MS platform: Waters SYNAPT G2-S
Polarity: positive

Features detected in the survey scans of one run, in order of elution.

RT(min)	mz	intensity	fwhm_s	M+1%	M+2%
0.59	187.108	4.4e3	5	-	-
0.59	290.124	4.2e3	5	-	-
0.59	239.139	3.8e3	3	-	-
0.59	409.075	3.7e3	3	-	-
0.59	129.102	3.7e3	5	-	-
0.59	260.113	3.3e3	3	-	-
0.59	156.077	3.2e3	5	-	-
0.59	176.128	2.4e3	4	-	-
0.59	351.176	2.4e3	3	-	-
0.59	186.076	2.3e3	4	-	-
0.59	200.092	2.2e3	11	-	-
0.59	228.098	2.1e3	3	-	-
0.59	318.130	2.0e3	3	-	-
0.59	112.076	1.9e3	10	-	-
0.59	247.129	1.9e3	7	-	-
0.59	255.134	1.6e3	6	-	-
0.59	147.112	1.5e3	6	-	-
0.59	867.239	1.4e3	5	-	-
0.59	291.130	1.4e3	7	-	-
0.59	246.134	1.0e3	3	-	-
0.59	109.076	8.5e2	6	-	-
0.59	349.133	7.5e2	6	-	-
0.59	206.103	6.9e2	9	-	-
0.59	335.093	6.9e2	5	-	-
0.59	851.265	6.4e2	5	-	-
0.59	174.075	6.3e2	6	-	-
0.59	228.124	5.8e2	11	-	-
0.59	201.124	5.1e2	7	-	-
0.61	124.087	8.0e3	4	-	-
0.61	231.171	6.5e3	3	-	-
0.61	186.022	6.2e3	8	-	-
0.61	166.097	6.1e3	4	-	-
0.61	333.162	4.1e3	4	-	-
0.61	291.155	2.8e3	3	-	-
0.61	254.070	2.1e3	5	-	-
0.61	216.098	1.4e3	5	-	-
0.61	227.065	1.2e3	6	-	-
0.61	232.118	1.1e3	15	-	-
0.61	192.032	1.1e3	7	-	-
0.61	158.027	1.0e3	5	-	-
